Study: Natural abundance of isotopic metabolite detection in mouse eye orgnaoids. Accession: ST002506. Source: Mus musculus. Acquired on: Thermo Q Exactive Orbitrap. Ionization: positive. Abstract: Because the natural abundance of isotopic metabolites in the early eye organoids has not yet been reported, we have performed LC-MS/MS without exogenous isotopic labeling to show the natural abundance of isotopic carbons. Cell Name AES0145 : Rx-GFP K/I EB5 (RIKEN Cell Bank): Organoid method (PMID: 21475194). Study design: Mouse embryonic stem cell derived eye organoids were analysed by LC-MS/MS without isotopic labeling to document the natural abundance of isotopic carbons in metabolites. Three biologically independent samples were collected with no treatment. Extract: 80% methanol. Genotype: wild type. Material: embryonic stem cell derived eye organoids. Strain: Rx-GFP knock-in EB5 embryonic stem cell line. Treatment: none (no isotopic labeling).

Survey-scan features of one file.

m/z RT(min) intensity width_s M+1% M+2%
123.055 8.98 1.0e7 8 - -
83.060 8.98 8.4e6 7 - -
160.034 8.98 1.1e6 26 7 -
136.062 9.01 2.8e6 30 - -
239.087 9.01 1.1e6 31 12 16
104.107 9.06 8.3e7 5 - -
118.086 9.06 2.8e7 25 - -
123.055 9.06 1.1e7 25 - -
70.065 9.06 9.5e6 12 - -
247.057 9.06 1.3e6 13 - -
90.091 9.09 4.3e6 25 4 -
104.107 9.20 7.7e7 28 - -
77.070 9.25 1.4e7 65 - -
104.107 9.36 4.9e7 10 - -
110.027 9.39 1.0e7 7 - -
84.044 9.39 2.5e6 25 - -
90.055 9.42 8.8e6 15 - -
165.051 9.42 8.4e6 119 - -
174.131 9.42 9.6e5 121 6 -
104.992 9.42 7.4e5 49 - -
118.086 9.53 1.6e7 44 - -
136.062 9.53 2.5e6 95 - -
150.112 9.53 2.2e6 25 - -
90.055 9.66 2.1e7 15 - -
139.098 9.69 7.5e6 13 5 -
90.055 9.72 2.0e7 5 - -
110.027 9.72 1.9e7 28 2 4
120.065 9.72 1.1e7 5 - -
282.119 9.72 4.2e6 20 12 -
241.154 9.72 3.0e6 49 11 -
233.106 9.72 2.6e6 21 - -
229.154 9.72 1.4e6 70 - -
122.071 9.72 1.0e6 16 - -
158.165 9.72 7.7e5 70 - -
288.202 9.72 7.5e5 16 14 -
92.016 9.75 7.6e5 29 - -
90.055 9.80 2.1e7 7 3 -
122.081 9.83 1.3e7 18 4 -
90.055 9.88 2.1e7 16 3 -
164.029 9.88 1.1e6 23 - -
